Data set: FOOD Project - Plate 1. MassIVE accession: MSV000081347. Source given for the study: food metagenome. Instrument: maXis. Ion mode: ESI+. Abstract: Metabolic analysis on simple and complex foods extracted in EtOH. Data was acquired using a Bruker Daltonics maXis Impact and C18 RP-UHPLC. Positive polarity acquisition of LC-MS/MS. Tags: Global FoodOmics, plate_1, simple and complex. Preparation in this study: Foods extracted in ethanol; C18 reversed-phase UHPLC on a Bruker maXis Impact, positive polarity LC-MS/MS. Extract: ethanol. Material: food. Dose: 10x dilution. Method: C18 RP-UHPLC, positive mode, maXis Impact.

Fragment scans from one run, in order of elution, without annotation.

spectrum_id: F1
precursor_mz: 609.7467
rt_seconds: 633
masses: [389.253, 409.269, 447.298, 505.336, 609.748]
heights: [5.6, 3.2, 4.1, 3.7, 100.0]

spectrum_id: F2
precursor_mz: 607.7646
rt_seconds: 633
masses: [331.210, 351.225, 389.248, 496.337, 505.340, 563.381]
heights: [100.0, 73.8, 79.5, 86.1, 71.3, 82.8]

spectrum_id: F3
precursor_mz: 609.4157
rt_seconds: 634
masses: [117.091, 233.173, 313.200, 331.213, 351.222, 380.249, 389.253, 409.267, 438.290, 438.780, 447.291, 448.293, 467.813, 496.336, 505.336, 525.855, 563.377, 609.415]
heights: [2.8, 2.2, 2.1, 1.9, 1.7, 2.3, 4.6, 2.2, 2.7, 1.7, 4.2, 2.2, 1.8, 2.2, 3.7, 2.2, 5.0, 100.0]

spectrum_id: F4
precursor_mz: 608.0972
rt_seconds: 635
masses: [117.094, 175.133, 186.126, 313.202, 351.223, 351.730, 389.257, 409.269, 438.288, 438.788, 447.293, 467.309, 505.335, 506.334, 525.352, 561.363, 563.380, 583.391]
heights: [31.7, 52.3, 29.7, 58.5, 36.6, 28.4, 57.2, 34.3, 46.7, 25.5, 100.0, 27.1, 93.8, 35.3, 27.8, 27.8, 86.9, 28.8]

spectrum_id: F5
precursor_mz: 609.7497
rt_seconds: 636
masses: [117.091, 175.134, 313.199, 331.206, 380.250, 389.251, 409.268, 409.771, 438.293, 447.290, 448.292, 467.307, 496.330, 505.332, 525.354, 563.373, 564.378, 609.749]
heights: [1.5, 2.8, 1.5, 1.3, 1.7, 3.6, 1.5, 1.6, 1.9, 3.9, 1.4, 2.5, 1.8, 3.1, 1.4, 2.8, 1.6, 100.0]

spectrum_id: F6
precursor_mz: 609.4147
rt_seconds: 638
masses: [117.092, 175.132, 186.126, 313.199, 331.210, 371.244, 380.246, 389.252, 409.271, 409.770, 438.289, 438.791, 447.291, 448.299, 467.309, 505.330, 563.377, 609.416]
heights: [3.1, 1.2, 1.4, 1.5, 1.2, 1.4, 1.9, 4.4, 3.0, 1.6, 2.2, 1.7, 4.7, 1.3, 1.8, 3.6, 2.7, 100.0]

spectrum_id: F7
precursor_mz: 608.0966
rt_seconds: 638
masses: [117.089, 175.134, 186.125, 313.198, 331.206, 351.225, 380.248, 389.250, 409.266, 409.768, 438.290, 438.791, 447.293, 467.307, 467.806, 496.330, 505.335, 563.374]
heights: [29.8, 24.6, 43.5, 39.8, 37.1, 28.1, 42.3, 73.3, 45.0, 34.7, 62.2, 23.3, 100.0, 25.7, 36.9, 25.0, 66.7, 53.8]

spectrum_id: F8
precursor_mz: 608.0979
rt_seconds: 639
masses: [117.092, 157.104, 175.132, 186.125, 313.199, 331.207, 371.240, 380.246, 389.251, 409.268, 438.286, 438.792, 447.291, 467.310, 496.336, 505.332, 525.355, 563.378]
heights: [31.2, 21.6, 30.9, 23.0, 30.6, 30.9, 29.8, 36.0, 82.6, 45.4, 54.8, 25.2, 100.0, 29.7, 32.0, 69.8, 22.2, 62.3]

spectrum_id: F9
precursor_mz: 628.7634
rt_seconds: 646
masses: [186.123, 371.234, 389.251, 429.292, 447.291, 467.809, 496.329, 621.427, 628.762]
heights: [2.6, 2.8, 2.4, 2.6, 4.4, 2.8, 2.8, 5.1, 100.0]

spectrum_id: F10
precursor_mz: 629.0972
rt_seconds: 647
masses: [117.092, 313.198, 331.212, 371.236, 380.252, 389.250, 409.270, 438.287, 438.792, 447.295, 458.317, 467.307, 467.804, 496.328, 505.332, 563.372, 621.416, 629.096]
heights: [2.7, 2.5, 2.7, 2.0, 3.4, 3.4, 3.9, 3.9, 2.7, 3.9, 2.1, 4.1, 1.8, 1.8, 3.2, 3.6, 4.1, 100.0]

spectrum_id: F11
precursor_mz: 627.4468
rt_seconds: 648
masses: [117.090, 186.123, 331.208, 351.223, 371.239, 380.249, 380.747, 389.250, 409.267, 438.289, 447.286, 467.308, 496.832, 505.337, 506.341, 563.374, 621.419, 622.421]
heights: [44.3, 43.4, 30.2, 36.8, 34.2, 36.8, 46.3, 40.5, 55.5, 38.8, 100.0, 52.9, 46.0, 60.9, 47.7, 63.5, 67.5, 31.3]

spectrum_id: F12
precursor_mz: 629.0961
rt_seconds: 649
masses: [117.090, 313.200, 331.208, 380.245, 389.252, 409.267, 438.286, 438.785, 447.291, 467.305, 496.329, 496.829, 505.329, 506.334, 563.376, 621.415, 622.418, 629.096]
heights: [4.0, 1.7, 1.4, 2.2, 3.4, 3.9, 2.4, 1.5, 4.6, 2.7, 1.8, 1.8, 3.0, 1.6, 1.8, 3.9, 1.7, 100.0]

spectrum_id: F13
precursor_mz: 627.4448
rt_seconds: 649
masses: [117.091, 175.131, 233.172, 351.227, 371.240, 380.247, 380.754, 389.250, 409.270, 438.290, 438.788, 447.294, 467.814, 505.331, 506.339, 563.377, 621.422, 622.419]
heights: [51.2, 62.9, 30.4, 34.9, 54.7, 51.7, 27.7, 74.2, 60.6, 78.7, 48.5, 100.0, 30.6, 63.8, 28.1, 44.6, 83.2, 33.0]

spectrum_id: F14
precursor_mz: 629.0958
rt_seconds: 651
masses: [117.091, 175.132, 313.199, 371.238, 380.243, 389.248, 409.269, 438.290, 447.294, 448.292, 467.308, 467.811, 496.330, 505.335, 525.353, 563.378, 621.423, 629.096]
heights: [2.6, 1.3, 1.7, 1.6, 2.6, 3.4, 3.3, 2.2, 3.2, 1.5, 2.2, 1.3, 1.4, 4.0, 1.5, 2.7, 2.7, 100.0]

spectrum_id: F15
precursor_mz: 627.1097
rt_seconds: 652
masses: [117.090, 175.134, 313.195, 331.209, 380.248, 389.249, 409.264, 409.770, 429.284, 438.286, 438.795, 447.292, 467.307, 467.808, 496.326, 505.334, 563.374, 621.420]
heights: [43.5, 31.8, 27.2, 26.7, 42.1, 87.8, 54.5, 35.1, 25.1, 71.1, 31.4, 100.0, 36.8, 31.9, 32.5, 78.9, 68.9, 81.6]

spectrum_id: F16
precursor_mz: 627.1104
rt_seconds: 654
masses: [117.091, 157.104, 313.199, 351.225, 380.248, 389.250, 409.267, 409.771, 438.286, 438.789, 447.293, 467.310, 467.809, 496.331, 505.333, 563.376, 621.418, 622.419]
heights: [46.0, 38.0, 27.8, 35.5, 52.4, 76.2, 54.6, 28.3, 63.9, 30.5, 100.0, 52.6, 26.3, 35.1, 86.5, 76.8, 78.7, 29.7]

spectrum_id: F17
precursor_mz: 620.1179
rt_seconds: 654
masses: [117.090, 175.133, 186.122, 331.206, 351.223, 371.240, 380.245, 389.253, 409.269, 438.287, 447.292, 467.312, 477.993, 496.331, 505.335, 540.003, 558.018, 563.382]
heights: [32.8, 32.9, 31.9, 39.9, 44.3, 42.3, 94.7, 71.5, 93.2, 91.2, 100.0, 36.4, 34.9, 38.4, 32.9, 76.8, 39.2, 39.2]

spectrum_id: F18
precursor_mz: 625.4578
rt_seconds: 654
masses: [117.091, 175.132, 313.199, 380.246, 389.250, 409.267, 409.772, 438.289, 447.291, 467.307, 496.326, 496.834, 505.332, 540.000, 563.377, 621.417, 622.027, 623.035]
heights: [13.2, 10.2, 9.2, 15.1, 25.9, 19.3, 12.8, 17.7, 26.9, 14.3, 8.8, 9.0, 25.9, 9.2, 18.3, 19.2, 100.0, 26.7]

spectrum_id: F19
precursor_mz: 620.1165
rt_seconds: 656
masses: [117.091, 233.175, 313.200, 331.211, 351.227, 380.242, 380.749, 389.250, 409.268, 438.290, 447.296, 467.311, 467.808, 477.988, 505.331, 540.008, 558.024, 563.376]
heights: [37.4, 26.6, 35.1, 35.4, 27.6, 37.9, 33.0, 34.4, 58.3, 57.2, 79.0, 40.1, 29.9, 45.6, 32.7, 100.0, 39.8, 34.9]

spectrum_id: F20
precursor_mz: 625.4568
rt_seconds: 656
masses: [175.131, 313.198, 331.207, 351.224, 380.249, 389.251, 409.268, 409.771, 438.289, 447.292, 467.308, 467.807, 505.334, 563.376, 621.416, 622.029, 622.422, 623.031]
heights: [12.5, 12.2, 11.7, 12.9, 19.0, 25.6, 19.3, 11.6, 25.8, 33.2, 16.4, 12.1, 23.7, 23.0, 22.1, 100.0, 12.6, 22.4]

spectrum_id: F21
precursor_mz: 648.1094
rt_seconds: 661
masses: [409.269, 505.322, 563.385, 628.754, 629.089, 629.433, 648.112]
heights: [8.3, 4.0, 4.5, 9.5, 7.0, 3.7, 100.0]

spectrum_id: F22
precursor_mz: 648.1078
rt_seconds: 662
masses: [117.092, 233.170, 331.210, 351.224, 380.244, 389.252, 409.266, 409.765, 438.287, 447.292, 448.299, 467.305, 496.343, 505.340, 525.348, 621.419, 622.428, 648.108]
heights: [3.8, 2.1, 2.6, 2.3, 2.3, 4.4, 3.1, 2.8, 3.0, 6.3, 2.1, 3.0, 2.2, 4.2, 2.1, 4.0, 2.4, 100.0]

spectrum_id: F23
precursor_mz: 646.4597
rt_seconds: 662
masses: [117.092, 175.133, 273.186, 313.196, 322.209, 371.242, 380.249, 389.250, 409.267, 409.770, 438.295, 447.292, 467.311, 467.814, 505.332, 563.367, 621.412, 622.415]
heights: [59.6, 38.6, 23.4, 39.8, 34.6, 100.0, 55.6, 98.5, 74.2, 28.3, 51.4, 89.4, 57.1, 38.3, 75.4, 45.6, 97.3, 43.2]

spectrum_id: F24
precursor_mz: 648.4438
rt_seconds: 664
masses: [81.031, 186.124, 389.252, 390.250, 409.266, 409.768, 438.287, 438.788, 447.291, 467.310, 467.813, 487.323, 496.331, 505.333, 525.350, 563.379, 621.423, 648.443]
heights: [1.6, 2.3, 2.4, 2.1, 3.2, 1.9, 4.0, 2.1, 5.9, 3.0, 1.7, 1.7, 1.8, 3.3, 3.0, 2.3, 3.1, 100.0]

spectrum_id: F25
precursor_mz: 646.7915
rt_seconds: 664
masses: [117.091, 175.133, 186.126, 313.196, 331.210, 351.232, 380.245, 389.252, 409.269, 438.287, 438.791, 447.291, 467.308, 467.813, 496.328, 505.336, 563.375, 621.418]
heights: [36.9, 43.8, 33.4, 34.1, 30.5, 30.3, 73.5, 60.1, 59.5, 44.7, 34.6, 100.0, 42.3, 26.5, 53.9, 57.5, 82.4, 84.5]

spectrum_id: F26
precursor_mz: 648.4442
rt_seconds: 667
masses: [117.091, 313.199, 331.207, 351.227, 380.245, 389.249, 409.267, 409.766, 438.287, 447.291, 467.309, 496.332, 496.834, 505.334, 525.352, 563.376, 621.418, 648.443]
heights: [2.8, 1.5, 1.4, 1.5, 2.0, 2.8, 2.6, 1.6, 2.6, 4.3, 2.2, 1.6, 1.5, 3.2, 1.6, 2.8, 2.7, 100.0]

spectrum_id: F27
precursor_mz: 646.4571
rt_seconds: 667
masses: [117.090, 175.132, 186.125, 351.223, 380.246, 389.248, 409.267, 409.771, 438.285, 438.796, 447.292, 448.294, 467.307, 496.329, 505.334, 525.353, 563.375, 621.417]
heights: [56.9, 45.4, 35.1, 36.7, 69.7, 72.8, 75.7, 43.7, 89.5, 39.9, 100.0, 34.1, 55.9, 41.2, 82.9, 37.0, 68.2, 86.5]

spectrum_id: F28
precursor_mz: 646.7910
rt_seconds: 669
masses: [117.091, 175.132, 331.207, 351.225, 380.245, 389.250, 409.266, 409.769, 438.284, 438.790, 447.294, 467.309, 467.809, 496.330, 505.334, 554.371, 563.378, 621.418]
heights: [44.0, 32.1, 33.8, 47.2, 56.7, 78.6, 55.6, 32.2, 57.3, 39.3, 100.0, 70.5, 42.8, 54.0, 77.8, 30.2, 86.6, 78.2]

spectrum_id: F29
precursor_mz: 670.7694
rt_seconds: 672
masses: [648.108, 648.444, 648.779, 649.117, 649.448, 649.784, 667.462, 667.799, 668.110, 668.454]
heights: [75.7, 100.0, 77.5, 19.0, 4.8, 7.0, 6.6, 10.3, 5.6, 4.8]

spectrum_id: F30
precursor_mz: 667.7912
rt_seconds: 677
masses: [438.282, 438.786, 447.288, 505.339, 563.373, 621.417, 648.104, 648.445, 648.778, 649.117, 667.792]
heights: [7.5, 3.1, 8.6, 5.4, 3.2, 6.8, 8.6, 8.5, 5.1, 3.3, 100.0]

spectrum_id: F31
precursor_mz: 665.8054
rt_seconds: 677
masses: [186.119, 351.222, 380.254, 409.265, 447.295, 467.314, 496.336, 505.332, 563.371, 621.402, 648.113]
heights: [54.0, 73.9, 54.0, 73.9, 95.8, 90.9, 83.6, 50.9, 53.3, 54.5, 100.0]

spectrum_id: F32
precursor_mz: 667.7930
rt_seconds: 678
masses: [157.104, 215.146, 380.249, 389.249, 438.287, 447.290, 467.316, 496.327, 496.835, 505.328, 525.354, 525.854, 612.413, 621.417, 648.114, 648.443, 648.788, 667.792]
heights: [2.3, 2.7, 4.8, 3.5, 4.5, 5.1, 3.0, 2.6, 2.5, 4.4, 2.7, 2.9, 2.4, 4.4, 3.4, 4.8, 2.5, 100.0]

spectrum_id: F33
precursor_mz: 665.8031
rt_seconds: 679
masses: [117.090, 175.133, 186.124, 215.141, 313.191, 380.243, 389.252, 409.269, 438.294, 447.292, 467.309, 496.326, 496.833, 505.335, 563.372, 564.381, 621.427, 648.112]
heights: [70.8, 41.9, 45.5, 49.5, 32.5, 35.7, 78.3, 79.4, 48.4, 100.0, 96.7, 35.0, 49.1, 45.8, 38.3, 36.8, 83.4, 50.9]

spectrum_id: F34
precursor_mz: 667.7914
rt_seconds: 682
masses: [117.091, 331.211, 351.226, 380.242, 389.251, 409.269, 438.285, 438.787, 447.293, 467.311, 467.811, 496.329, 496.831, 505.334, 525.352, 563.372, 621.424, 667.791]
heights: [2.7, 1.8, 1.9, 2.7, 2.1, 3.3, 3.2, 2.3, 4.7, 3.2, 2.2, 2.6, 2.0, 2.9, 1.9, 2.1, 3.3, 100.0]

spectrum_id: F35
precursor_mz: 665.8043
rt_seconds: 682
masses: [117.091, 175.131, 186.124, 351.224, 380.249, 389.249, 409.267, 409.768, 438.288, 447.294, 467.312, 467.810, 496.329, 505.334, 525.850, 554.376, 563.374, 621.418]
heights: [32.8, 46.6, 43.4, 30.5, 47.8, 40.3, 64.0, 28.2, 58.5, 69.4, 44.5, 51.5, 40.9, 100.0, 29.8, 36.1, 64.1, 52.6]

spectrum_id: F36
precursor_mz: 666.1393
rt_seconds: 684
masses: [117.091, 313.197, 331.208, 380.248, 389.249, 409.266, 409.769, 438.287, 447.291, 448.293, 467.306, 496.329, 496.832, 505.333, 525.349, 554.372, 563.378, 621.419]
heights: [29.5, 34.9, 30.8, 64.0, 62.9, 78.3, 28.7, 74.0, 94.2, 32.1, 61.6, 49.7, 33.6, 77.0, 43.1, 29.1, 100.0, 80.0]

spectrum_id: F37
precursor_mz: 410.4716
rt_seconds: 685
masses: [80.948, 410.471]
heights: [5.9, 100.0]

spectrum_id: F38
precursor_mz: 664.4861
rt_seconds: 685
masses: [117.090, 157.103, 331.206, 351.225, 371.239, 380.245, 389.250, 409.268, 409.770, 438.286, 447.291, 467.311, 467.808, 496.332, 496.834, 505.335, 563.377, 621.417]
heights: [51.4, 30.9, 31.6, 54.6, 38.1, 73.5, 53.1, 100.0, 33.0, 86.5, 98.6, 61.6, 39.6, 58.8, 40.8, 70.7, 73.2, 57.4]

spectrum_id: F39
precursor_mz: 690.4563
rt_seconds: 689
masses: [129.988, 216.923, 667.456, 667.668, 667.791, 668.122, 668.457, 668.792, 687.139, 687.453, 688.501]
heights: [5.6, 4.4, 100.0, 4.7, 88.0, 59.9, 40.5, 11.1, 9.2, 7.5, 4.4]

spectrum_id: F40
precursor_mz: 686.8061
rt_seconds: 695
masses: [389.249, 467.309, 496.329, 667.463, 667.794, 668.120, 668.467, 686.802]
heights: [6.4, 7.0, 7.0, 38.9, 19.6, 15.6, 10.6, 100.0]

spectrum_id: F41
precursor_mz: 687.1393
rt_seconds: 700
masses: [380.249, 389.245, 409.264, 438.291, 447.291, 448.295, 467.306, 467.814, 496.331, 496.838, 505.337, 525.347, 563.380, 621.418, 679.462, 680.485, 685.438, 687.140]
heights: [3.3, 2.3, 3.6, 2.6, 3.8, 2.0, 1.7, 1.7, 3.2, 1.7, 3.2, 2.1, 1.9, 2.6, 3.7, 1.6, 5.4, 100.0]

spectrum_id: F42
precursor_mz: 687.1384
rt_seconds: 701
masses: [117.090, 313.199, 380.243, 389.251, 409.268, 438.287, 438.789, 447.290, 467.308, 467.812, 496.332, 505.335, 525.352, 563.375, 621.416, 679.461, 685.437, 687.140]
heights: [3.5, 1.7, 2.9, 2.8, 3.4, 2.5, 2.3, 3.7, 2.2, 2.7, 2.4, 3.4, 2.0, 2.3, 2.8, 3.9, 2.4, 100.0]

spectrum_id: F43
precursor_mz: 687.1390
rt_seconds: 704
masses: [175.133, 351.226, 380.243, 389.250, 409.266, 409.776, 438.286, 438.789, 447.292, 467.313, 496.332, 505.332, 525.352, 563.373, 621.415, 679.456, 685.431, 687.140]
heights: [1.8, 1.7, 2.8, 2.9, 2.7, 1.6, 3.2, 1.5, 3.8, 3.5, 2.1, 2.5, 2.0, 1.8, 2.2, 3.0, 1.9, 100.0]

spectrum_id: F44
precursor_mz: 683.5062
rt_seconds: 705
masses: [117.090, 313.197, 351.221, 380.245, 389.252, 409.272, 409.769, 438.287, 438.789, 447.292, 467.306, 496.331, 505.336, 525.350, 554.375, 563.377, 621.418, 679.463]
heights: [40.3, 36.9, 40.7, 68.8, 58.6, 100.0, 46.5, 87.6, 44.1, 94.1, 88.3, 66.0, 56.0, 59.3, 43.6, 52.2, 67.2, 82.1]

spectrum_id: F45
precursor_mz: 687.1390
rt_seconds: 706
masses: [117.092, 186.124, 351.226, 380.247, 389.250, 409.263, 409.771, 438.291, 447.293, 467.308, 496.333, 496.830, 505.335, 525.351, 563.373, 621.420, 679.460, 687.139]
heights: [2.7, 1.7, 1.6, 1.6, 2.1, 2.4, 1.6, 2.7, 2.9, 3.0, 3.2, 1.7, 2.5, 1.6, 1.7, 2.4, 2.9, 100.0]

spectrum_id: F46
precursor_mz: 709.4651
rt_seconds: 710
masses: [686.693, 686.803, 687.068, 687.141, 687.401, 687.471, 687.808, 688.133, 688.478, 706.482, 706.801, 707.155]
heights: [5.0, 94.4, 8.1, 100.0, 5.2, 70.3, 30.2, 12.5, 5.1, 11.5, 6.5, 6.8]

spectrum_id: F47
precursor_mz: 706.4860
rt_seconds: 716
masses: [226.951, 438.291, 447.295, 467.319, 467.806, 496.340, 505.326, 686.805, 687.139, 687.476, 687.800, 706.491]
heights: [7.4, 5.2, 8.5, 5.8, 5.2, 4.6, 4.3, 26.5, 19.3, 15.9, 8.5, 100.0]

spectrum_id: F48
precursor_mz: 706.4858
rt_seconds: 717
masses: [129.986, 158.966, 175.132, 226.949, 313.192, 322.207, 447.292, 467.301, 505.347, 525.852, 583.388, 621.416, 679.471, 686.808, 687.131, 687.476, 687.803, 706.488]
heights: [3.2, 4.9, 4.6, 6.3, 3.3, 3.4, 4.5, 4.5, 3.0, 3.8, 3.5, 5.0, 4.4, 16.4, 7.6, 8.0, 3.5, 100.0]

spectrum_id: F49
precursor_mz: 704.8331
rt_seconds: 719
masses: [117.089, 158.962, 186.123, 226.951, 380.243, 389.249, 438.291, 438.792, 447.297, 467.307, 467.806, 496.330, 505.335, 554.381, 563.352, 621.415, 679.458, 686.801]
heights: [32.0, 32.7, 34.9, 100.0, 44.5, 32.7, 89.0, 55.9, 39.0, 76.5, 29.1, 30.2, 96.3, 44.8, 33.1, 54.1, 47.4, 49.3]

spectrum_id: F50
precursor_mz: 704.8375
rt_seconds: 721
masses: [117.090, 157.103, 226.952, 233.175, 371.242, 380.247, 409.274, 438.291, 447.286, 467.309, 496.331, 505.340, 525.346, 525.846, 563.382, 621.419, 679.461, 680.459]
heights: [36.2, 56.1, 100.0, 49.3, 40.7, 52.8, 59.2, 64.1, 53.6, 66.2, 60.1, 91.7, 38.1, 31.9, 70.8, 42.9, 53.6, 35.1]

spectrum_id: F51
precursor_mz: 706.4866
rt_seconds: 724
masses: [157.104, 226.951, 313.203, 351.227, 380.245, 389.249, 409.266, 438.289, 447.298, 467.311, 467.810, 496.334, 505.338, 525.351, 525.857, 621.418, 679.459, 706.487]
heights: [1.8, 1.9, 1.7, 2.0, 2.7, 3.1, 3.1, 3.6, 2.7, 4.0, 2.7, 2.5, 2.2, 2.4, 1.8, 2.0, 3.1, 100.0]

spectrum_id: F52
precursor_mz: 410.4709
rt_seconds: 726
masses: [80.948, 90.977, 158.964, 186.219, 216.921, 242.288, 410.470]
heights: [13.9, 6.3, 5.8, 3.6, 9.5, 4.4, 100.0]

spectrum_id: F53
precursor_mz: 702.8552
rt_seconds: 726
masses: [117.090, 175.131, 226.950, 371.243, 380.243, 389.251, 409.269, 438.291, 438.789, 447.295, 467.312, 496.331, 505.340, 525.349, 554.368, 563.377, 621.424, 679.465]
heights: [42.8, 38.5, 100.0, 34.1, 44.4, 57.2, 51.7, 48.2, 36.8, 47.1, 55.8, 42.6, 37.8, 40.0, 34.3, 32.5, 32.5, 34.1]
